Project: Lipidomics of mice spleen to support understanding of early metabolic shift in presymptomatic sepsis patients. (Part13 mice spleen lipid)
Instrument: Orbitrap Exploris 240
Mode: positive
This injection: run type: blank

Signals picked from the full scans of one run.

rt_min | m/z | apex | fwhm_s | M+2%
19.03 | 956.708 | 6.0e4 | 21 | -
19.04 | 759.901 | 9.1e4 | 142 | -
19.04 | 474.380 | 8.0e4 | 88 | -
19.04 | 623.804 | 7.6e4 | 17 | -
19.04 | 914.678 | 6.0e4 | 3 | -
19.04 | 281.904 | 5.0e4 | 6 | -
19.04 | 225.043 | 5.0e4 | 22 | -
19.04 | 953.375 | 4.8e4 | 8 | -
19.05 | 985.731 | 9.0e4 | 26 | -
19.05 | 791.589 | 8.3e4 | 16 | -
19.05 | 590.551 | 7.2e4 | 123 | -
19.05 | 796.582 | 7.0e4 | 11 | -
19.05 | 1048.803 | 6.7e4 | 78 | -
19.05 | 1008.731 | 6.2e4 | 14 | -
19.05 | 741.547 | 6.1e4 | 6 | -
19.05 | 424.897 | 5.7e4 | 25 | -
19.05 | 876.639 | 5.6e4 | 7 | -
19.05 | 551.345 | 5.4e4 | 24 | -
19.05 | 777.077 | 5.3e4 | 4 | -
19.06 | 934.682 | 7.3e4 | 5 | -
19.06 | 981.597 | 5.9e4 | 66 | -
19.06 | 570.423 | 5.1e4 | 11 | -
19.07 | 357.147 | 9.3e4 | 192 | -
19.07 | 585.443 | 7.0e4 | 26 | -
19.07 | 477.301 | 6.7e4 | 5 | -
19.07 | 568.348 | 5.5e4 | 13 | -
19.07 | 864.632 | 5.3e4 | 4 | -
19.07 | 529.414 | 5.2e4 | 17 | -
19.08 | 598.453 | 1.1e5 | 265 | -
19.08 | 699.515 | 6.4e4 | 5 | -
19.08 | 1063.786 | 6.1e4 | 33 | -
19.08 | 666.687 | 5.2e4 | 18 | -
19.08 | 542.390 | 5.0e4 | 8 | -
19.09 | 779.246 | 1.1e5 | 10 | -
19.09 | 795.584 | 6.6e4 | 5 | -
19.09 | 1071.792 | 6.2e4 | 44 | -
19.09 | 911.663 | 5.3e4 | 7 | -
19.09 | 769.564 | 5.1e4 | 4 | -
19.10 | 813.593 | 5.8e4 | 4 | -
19.12 | 1068.647 | 5.7e4 | 9 | -
19.12 | 1091.744 | 5.2e4 | 9 | -
19.12 | 598.222 | 5.2e4 | 11 | -
19.13 | 762.561 | 9.1e4 | 59 | -
19.13 | 895.000 | 8.0e4 | 22 | -
19.13 | 436.261 | 6.8e4 | 44 | -
19.13 | 439.382 | 6.1e4 | 40 | -
19.13 | 780.573 | 5.5e4 | 3 | -
19.13 | 806.089 | 4.9e4 | 5 | -
19.14 | 869.648 | 9.7e4 | 27 | -
19.14 | 800.716 | 7.3e4 | 32 | -
19.14 | 798.929 | 6.5e4 | 11 | -
19.14 | 673.494 | 6.3e4 | 7 | -
19.14 | 311.930 | 6.2e4 | 82 | -
19.14 | 256.300 | 5.5e4 | 44 | -
19.14 | 484.348 | 5.3e4 | 5 | -
19.14 | 491.309 | 5.2e4 | 10 | -
19.14 | 402.358 | 5.1e4 | 8 | -
19.14 | 508.457 | 5.1e4 | 20 | -
19.14 | 659.514 | 4.8e4 | 9 | -
19.15 | 965.714 | 8.2e4 | 51 | -
19.15 | 832.607 | 8.2e4 | 24 | -
19.15 | 788.680 | 7.4e4 | 11 | -
19.15 | 413.266 | 6.1e4 | 12 | -
19.16 | 371.163 | 1.0e5 | 213 | -
19.16 | 760.226 | 9.5e4 | 11 | -
19.16 | 403.353 | 7.7e4 | 164 | -
19.16 | 520.436 | 6.0e4 | 18 | -
19.16 | 787.077 | 5.4e4 | 7 | -
19.16 | 356.909 | 5.1e4 | 7 | -
19.16 | 298.347 | 4.8e4 | 5 | -
19.17 | 636.980 | 1.0e5 | 56 | -
19.17 | 687.507 | 9.5e4 | 49 | -
19.17 | 895.664 | 5.8e4 | 5 | -
19.17 | 794.081 | 5.3e4 | 10 | -
19.17 | 237.083 | 5.3e4 | 12 | -
19.17 | 406.389 | 4.9e4 | 10 | -
19.18 | 777.575 | 7.6e4 | 23 | -
19.18 | 801.587 | 7.2e4 | 5 | -
19.18 | 584.359 | 6.3e4 | 32 | -
19.18 | 850.251 | 5.2e4 | 7 | -
19.18 | 728.535 | 5.2e4 | 6 | -
19.19 | 674.504 | 6.8e4 | 50 | -
19.19 | 1014.750 | 5.6e4 | 6 | -
19.19 | 1100.813 | 5.6e4 | 7 | -
19.19 | 779.905 | 5.1e4 | 5 | -
19.19 | 1035.827 | 4.8e4 | 5 | -
19.20 | 775.565 | 8.0e4 | 11 | -
19.20 | 830.609 | 6.5e4 | 6 | -
19.20 | 1080.794 | 5.8e4 | 12 | -
19.20 | 672.241 | 5.2e4 | 10 | -
19.21 | 818.593 | 8.6e4 | 57 | -
19.21 | 494.442 | 7.4e4 | 176 | -
19.21 | 745.262 | 7.0e4 | 16 | -
19.22 | 686.440 | 1.0e5 | 275 | -
19.22 | 661.495 | 7.2e4 | 50 | -
19.22 | 726.532 | 6.9e4 | 12 | -
19.22 | 488.301 | 5.6e4 | 40 | -
19.22 | 659.514 | 4.9e4 | 12 | -
19.24 | 782.582 | 9.1e4 | 175 | -
19.24 | 1020.698 | 8.2e4 | 136 | -
19.24 | 794.582 | 7.0e4 | 7 | -
19.24 | 497.424 | 7.0e4 | 130 | -
19.24 | 1041.635 | 6.1e4 | 15 | -
19.24 | 257.197 | 5.5e4 | 64 | -
19.24 | 768.562 | 5.3e4 | 13 | -
19.24 | 430.389 | 5.1e4 | 5 | -
19.25 | 760.551 | 7.3e4 | 21 | -
19.25 | 895.335 | 6.2e4 | 5 | -
19.25 | 749.548 | 6.0e4 | 11 | -
19.25 | 571.429 | 5.8e4 | 4 | -
19.25 | 612.163 | 5.4e4 | 7 | -
19.26 | 1006.720 | 1.2e5 | 215 | -
19.26 | 849.630 | 8.5e4 | 12 | -
19.26 | 469.393 | 5.7e4 | 27 | -
19.26 | 797.081 | 5.5e4 | 12 | -
19.26 | 783.575 | 5.5e4 | 7 | -
19.26 | 570.423 | 5.3e4 | 9 | -
19.27 | 767.064 | 6.2e4 | 7 | -
19.27 | 568.348 | 5.9e4 | 14 | -
19.28 | 753.561 | 9.9e4 | 64 | -
19.28 | 956.709 | 7.5e4 | 20 | -
19.28 | 979.764 | 6.6e4 | 11 | -
19.28 | 779.577 | 6.2e4 | 14 | -
19.28 | 565.855 | 6.0e4 | 46 | -
19.28 | 406.389 | 5.4e4 | 13 | -
19.28 | 760.059 | 5.4e4 | 4 | -
19.28 | 934.028 | 5.3e4 | 7 | -
19.28 | 920.558 | 5.3e4 | 39 | -
19.28 | 732.447 | 5.2e4 | 23 | -
19.29 | 832.607 | 9.5e4 | 28 | -
19.29 | 688.520 | 8.2e4 | 137 | -
19.29 | 953.377 | 7.1e4 | 6 | -
19.29 | 604.791 | 7.0e4 | 34 | -
19.29 | 965.716 | 6.8e4 | 5 | -
19.29 | 743.545 | 6.6e4 | 7 | -
19.29 | 607.960 | 5.9e4 | 11 | -
19.29 | 788.680 | 5.3e4 | 15 | -
19.29 | 786.576 | 5.2e4 | 7 | -
19.30 | 710.519 | 6.4e4 | 8 | -
19.30 | 1091.745 | 5.3e4 | 5 | -
19.30 | 603.453 | 5.3e4 | 12 | -
19.30 | 446.296 | 5.3e4 | 11 | -
19.30 | 755.385 | 5.2e4 | 3 | -
19.31 | 840.125 | 1.4e5 | 20 | -
19.31 | 372.244 | 9.4e4 | 195 | -
19.31 | 735.537 | 6.6e4 | 7 | -
19.31 | 757.648 | 6.0e4 | 21 | -
19.31 | 1100.812 | 5.7e4 | 3 | -
19.31 | 891.649 | 5.5e4 | 9 | -
19.32 | 776.573 | 8.0e4 | 41 | -
19.32 | 719.537 | 7.9e4 | 5 | -
19.32 | 842.615 | 7.6e4 | 9 | -
19.32 | 864.634 | 7.6e4 | 6 | -
19.32 | 1034.823 | 5.9e4 | 14 | -
19.32 | 1130.837 | 5.5e4 | 6 | -
19.32 | 663.166 | 5.4e4 | 9 | -
19.32 | 824.602 | 5.1e4 | 5 | -
19.32 | 814.597 | 4.9e4 | 4 | -
19.32 | 291.253 | 4.8e4 | 7 | -
19.33 | 780.573 | 7.1e4 | 7 | -
19.33 | 1068.647 | 5.8e4 | 5 | -
19.35 | 543.842 | 6.8e4 | 28 | -
19.35 | 806.257 | 6.4e4 | 11 | -
19.35 | 573.441 | 5.1e4 | 21 | -
19.35 | 919.672 | 5.0e4 | 5 | -
19.36 | 694.522 | 1.3e5 | 239 | -
19.36 | 609.881 | 6.0e4 | 12 | -
19.36 | 1041.634 | 6.0e4 | 8 | -
19.36 | 516.374 | 5.6e4 | 4 | -
19.37 | 624.138 | 8.8e4 | 98 | -
19.37 | 1043.773 | 7.7e4 | 78 | -
19.37 | 537.535 | 5.5e4 | 92 | -
19.37 | 865.529 | 5.1e4 | 51 | -
19.38 | 803.590 | 9.1e4 | 17 | -
19.38 | 754.554 | 6.4e4 | 7 | -
19.38 | 656.494 | 6.4e4 | 38 | -
19.38 | 745.262 | 6.3e4 | 18 | -
19.38 | 765.228 | 5.9e4 | 5 | -
19.38 | 1072.793 | 5.7e4 | 13 | -
19.38 | 740.884 | 5.2e4 | 9 | -
19.39 | 894.660 | 7.5e4 | 5 | -
19.39 | 513.322 | 6.9e4 | 18 | -
19.39 | 787.077 | 6.7e4 | 6 | -
19.39 | 847.618 | 6.1e4 | 5 | -
19.39 | 953.042 | 6.1e4 | 9 | -
19.39 | 356.909 | 5.6e4 | 21 | -
19.39 | 762.821 | 5.5e4 | 7 | -
19.39 | 784.574 | 5.5e4 | 5 | -
19.39 | 311.930 | 4.9e4 | 3 | -
19.39 | 601.472 | 4.9e4 | 16 | -
19.40 | 700.521 | 6.3e4 | 10 | -
19.40 | 934.027 | 5.7e4 | 5 | -
19.41 | 776.573 | 1.0e5 | 51 | -
19.41 | 743.547 | 9.1e4 | 9 | -
19.41 | 965.716 | 7.3e4 | 5 | -
19.41 | 801.587 | 7.2e4 | 19 | -
19.41 | 775.565 | 6.7e4 | 18 | -
19.41 | 1008.729 | 6.5e4 | 5 | -
19.41 | 791.587 | 6.4e4 | 11 | -
19.41 | 705.520 | 5.9e4 | 23 | -
19.41 | 499.816 | 5.2e4 | 5 | -
19.42 | 835.618 | 7.1e4 | 5 | -
19.43 | 612.163 | 6.3e4 | 63 | -
19.43 | 1101.316 | 5.8e4 | 4 | -
19.43 | 800.716 | 5.2e4 | 3 | -
19.44 | 1014.752 | 7.9e4 | 7 | -
19.44 | 792.575 | 7.7e4 | 13 | -
19.44 | 734.529 | 6.5e4 | 20 | -
19.44 | 585.109 | 6.2e4 | 12 | -
19.44 | 675.508 | 6.0e4 | 11 | -
19.44 | 1130.836 | 5.8e4 | 4 | -
19.44 | 821.604 | 5.7e4 | 5 | -
19.44 | 424.897 | 5.6e4 | 5 | -
19.44 | 703.508 | 5.1e4 | 9 | -
19.44 | 593.442 | 4.8e4 | 5 | -
19.46 | 287.200 | 1.1e5 | 136 | -
19.46 | 578.437 | 7.7e4 | 115 | -
19.46 | 726.533 | 6.7e4 | 5 | -
19.46 | 691.506 | 6.7e4 | 39 | -
19.46 | 659.481 | 6.6e4 | 17 | -
19.47 | 769.566 | 6.7e4 | 3 | -
19.47 | 993.742 | 6.6e4 | 46 | -
19.47 | 425.364 | 6.3e4 | 99 | -
19.47 | 906.667 | 5.8e4 | 16 | -
19.47 | 826.604 | 5.6e4 | 5 | -
19.47 | 342.191 | 5.2e4 | 8 | -
19.48 | 786.577 | 7.1e4 | 7 | -
19.48 | 1159.357 | 6.8e4 | 18 | -
19.48 | 833.606 | 6.1e4 | 5 | -
19.48 | 500.379 | 5.3e4 | 9 | -
19.48 | 453.397 | 4.8e4 | 3 | -
19.49 | 720.539 | 1.3e5 | 18 | -
19.49 | 991.734 | 8.1e4 | 18 | -
19.49 | 914.681 | 7.2e4 | 7 | -
19.49 | 333.300 | 5.8e4 | 56 | -
19.49 | 653.408 | 5.4e4 | 4 | -
19.50 | 750.557 | 1.4e5 | 86 | -
19.50 | 706.523 | 6.1e4 | 16 | -
19.51 | 749.549 | 7.6e4 | 17 | -
19.51 | 492.405 | 7.4e4 | 32 | -
19.51 | 1101.315 | 7.4e4 | 86 | -
19.51 | 256.300 | 7.0e4 | 74 | -
19.51 | 909.555 | 6.7e4 | 37 | -
19.51 | 573.359 | 6.3e4 | 20 | -
19.52 | 636.479 | 1.3e5 | 95 | -
19.52 | 784.574 | 7.5e4 | 5 | -
19.52 | 535.335 | 7.4e4 | 55 | -
19.52 | 309.227 | 7.2e4 | 215 | -
19.52 | 584.438 | 6.8e4 | 59 | -
19.52 | 765.227 | 5.4e4 | 5 | -
19.52 | 798.925 | 4.8e4 | 9 | -
19.53 | 682.180 | 1.2e5 | 23 | -
19.53 | 1062.782 | 9.4e4 | 113 | -
19.53 | 898.667 | 8.8e4 | 97 | -
19.53 | 981.597 | 6.6e4 | 37 | -
19.53 | 611.628 | 4.8e4 | 13 | -
19.54 | 717.523 | 7.3e4 | 11 | -
19.54 | 833.106 | 6.7e4 | 7 | -
19.54 | 895.660 | 5.5e4 | 4 | -
19.54 | 559.425 | 5.0e4 | 14 | -
19.55 | 617.385 | 5.6e4 | 7 | -
19.55 | 983.716 | 5.2e4 | 18 | -
19.55 | 529.414 | 5.2e4 | 11 | -
19.55 | 723.582 | 4.9e4 | 14 | -
19.56 | 642.479 | 8.8e4 | 195 | -
19.56 | 402.358 | 4.9e4 | 24 | -
19.56 | 406.389 | 4.9e4 | 9 | -
19.58 | 778.583 | 9.8e4 | 30 | -
19.58 | 856.637 | 9.5e4 | 40 | -
19.58 | 927.688 | 8.6e4 | 22 | -
19.58 | 491.309 | 8.6e4 | 4 | -
19.58 | 834.616 | 6.6e4 | 10 | -
19.58 | 718.530 | 5.3e4 | 8 | -
19.59 | 728.534 | 6.4e4 | 6 | -
19.59 | 788.682 | 5.4e4 | 7 | -
19.59 | 965.714 | 5.4e4 | 7 | -
19.59 | 823.602 | 5.4e4 | 5 | -
19.60 | 955.707 | 1.1e5 | 69 | -
19.60 | 895.334 | 9.0e4 | 22 | -
19.60 | 835.618 | 7.6e4 | 13 | -
19.60 | 743.545 | 7.3e4 | 3 | -
19.60 | 496.384 | 5.4e4 | 6 | -
19.60 | 799.588 | 5.2e4 | 9 | -
19.60 | 300.202 | 4.9e4 | 20 | -
19.61 | 772.569 | 9.0e4 | 13 | -
19.61 | 762.562 | 7.5e4 | 8 | -
19.61 | 492.405 | 6.3e4 | 58 | -
19.61 | 508.457 | 4.9e4 | 30 | -
19.61 | 1100.813 | 4.9e4 | 8 | -
19.62 | 927.189 | 1.0e5 | 157 | -
19.62 | 767.562 | 7.0e4 | 11 | -
19.62 | 1041.634 | 6.0e4 | 15 | -
19.62 | 853.622 | 5.8e4 | 6 | -
19.62 | 800.717 | 5.8e4 | 9 | -
19.62 | 830.609 | 5.7e4 | 9 | -
19.62 | 744.654 | 5.7e4 | 11 | -
19.62 | 453.343 | 5.0e4 | 24 | -
19.62 | 804.088 | 5.0e4 | 6 | -
19.63 | 760.551 | 9.5e4 | 32 | -
19.63 | 837.622 | 8.4e4 | 15 | -
19.63 | 933.694 | 7.6e4 | 29 | -
19.63 | 205.086 | 5.3e4 | 11 | -
19.63 | 578.939 | 5.1e4 | 7 | -
19.64 | 1014.752 | 5.6e4 | 14 | -
19.64 | 568.348 | 5.0e4 | 15 | -
19.65 | 985.231 | 1.0e5 | 146 | -
19.65 | 565.855 | 5.9e4 | 19 | -
19.65 | 812.595 | 5.4e4 | 6 | -
19.66 | 847.618 | 1.0e5 | 14 | -
19.66 | 746.561 | 7.6e4 | 50 | -
19.66 | 615.488 | 7.1e4 | 244 | -
19.66 | 1091.743 | 6.1e4 | 14 | -
19.66 | 513.322 | 6.0e4 | 26 | -
19.68 | 817.276 | 8.5e4 | 141 | -
19.68 | 875.986 | 8.0e4 | 50 | -
19.68 | 779.581 | 7.5e4 | 12 | -
19.68 | 430.389 | 5.8e4 | 13 | -
19.68 | 780.573 | 5.6e4 | 16 | -
19.68 | 956.709 | 5.6e4 | 10 | -
19.68 | 777.072 | 4.8e4 | 5 | -
19.69 | 850.627 | 5.9e4 | 5 | -
19.69 | 607.960 | 5.8e4 | 25 | -
19.69 | 742.674 | 5.5e4 | 18 | -
19.70 | 788.577 | 7.7e4 | 13 | -
19.70 | 251.000 | 5.0e4 | 9 | -
19.71 | 604.456 | 7.9e4 | 29 | -
19.71 | 557.348 | 6.9e4 | 9 | -
19.71 | 551.345 | 5.8e4 | 9 | -
19.71 | 1101.814 | 5.0e4 | 15 | -
19.72 | 756.556 | 5.8e4 | 9 | -
19.73 | 681.845 | 9.9e4 | 45 | -
19.73 | 1130.334 | 8.9e4 | 16 | -
19.73 | 894.662 | 7.6e4 | 7 | -
19.73 | 559.425 | 5.6e4 | 19 | -
19.73 | 836.619 | 5.4e4 | 7 | -
19.74 | 779.247 | 1.0e5 | 28 | -
19.74 | 663.167 | 8.6e4 | 26 | -
19.74 | 611.185 | 7.0e4 | 132 | -
19.74 | 665.461 | 6.3e4 | 26 | -
19.74 | 673.494 | 5.0e4 | 19 | -
19.74 | 226.180 | 4.9e4 | 5 | -
19.75 | 743.546 | 7.0e4 | 9 | -
19.75 | 847.619 | 6.3e4 | 9 | -
19.75 | 786.576 | 6.1e4 | 4 | -
19.76 | 701.527 | 1.6e5 | 18 | -
19.76 | 914.347 | 8.8e4 | 84 | -
19.76 | 956.709 | 7.6e4 | 13 | -
19.76 | 933.694 | 6.7e4 | 24 | -
19.76 | 815.599 | 6.0e4 | 11 | -
19.76 | 762.559 | 5.3e4 | 3 | -
19.76 | 1068.647 | 4.8e4 | 4 | -
19.77 | 749.549 | 8.2e4 | 22 | -
19.78 | 791.588 | 8.9e4 | 32 | -
19.78 | 965.715 | 8.0e4 | 12 | -
19.78 | 1072.794 | 6.8e4 | 17 | -
19.78 | 615.454 | 6.4e4 | 17 | -
19.78 | 571.430 | 5.7e4 | 8 | -
19.78 | 850.251 | 5.4e4 | 11 | -
19.78 | 513.843 | 4.9e4 | 12 | -
19.80 | 682.514 | 7.2e4 | 19 | -
19.80 | 909.555 | 6.2e4 | 22 | -
19.80 | 770.230 | 5.8e4 | 5 | -
19.80 | 609.881 | 5.8e4 | 7 | -
19.80 | 1159.356 | 5.5e4 | 10 | -
19.81 | 837.622 | 7.3e4 | 10 | -
19.81 | 949.689 | 5.0e4 | 9 | -
19.82 | 767.561 | 7.3e4 | 9 | -
19.82 | 1071.793 | 7.2e4 | 14 | -
19.82 | 876.637 | 6.8e4 | 9 | -
19.82 | 803.590 | 6.5e4 | 5 | -
19.82 | 436.261 | 5.9e4 | 38 | -
19.82 | 1188.378 | 5.7e4 | 9 | -
19.82 | 453.343 | 5.5e4 | 28 | -
19.82 | 573.359 | 5.5e4 | 11 | -
19.83 | 1100.813 | 6.3e4 | 18 | -
19.83 | 477.302 | 6.0e4 | 10 | -
19.83 | 875.318 | 5.8e4 | 11 | -
19.83 | 710.521 | 5.8e4 | 8 | -
19.83 | 298.347 | 5.1e4 | 38 | -
19.83 | 666.688 | 4.9e4 | 7 | -
19.84 | 666.002 | 9.7e4 | 42 | -
19.84 | 585.443 | 7.3e4 | 41 | -
19.84 | 745.262 | 6.2e4 | 16 | -
19.84 | 763.562 | 5.7e4 | 3 | -
19.84 | 778.232 | 5.2e4 | 11 | -
19.85 | 1013.749 | 8.8e4 | 167 | -
19.85 | 835.617 | 7.8e4 | 18 | -
19.85 | 861.633 | 6.8e4 | 5 | -
19.85 | 631.393 | 6.5e4 | 57 | -
19.85 | 466.374 | 5.0e4 | 8 | -
19.86 | 774.564 | 1.5e5 | 14 | -
19.86 | 972.389 | 6.0e4 | 6 | -
19.86 | 740.883 | 5.3e4 | 12 | -
19.86 | 585.477 | 5.2e4 | 20 | -
19.87 | 738.045 | 6.0e4 | 5 | -
19.87 | 834.615 | 5.7e4 | 20 | -
19.87 | 573.441 | 5.0e4 | 11 | -
19.88 | 844.617 | 7.7e4 | 5 | -
19.88 | 895.334 | 6.6e4 | 13 | -
19.88 | 1014.752 | 5.6e4 | 15 | -
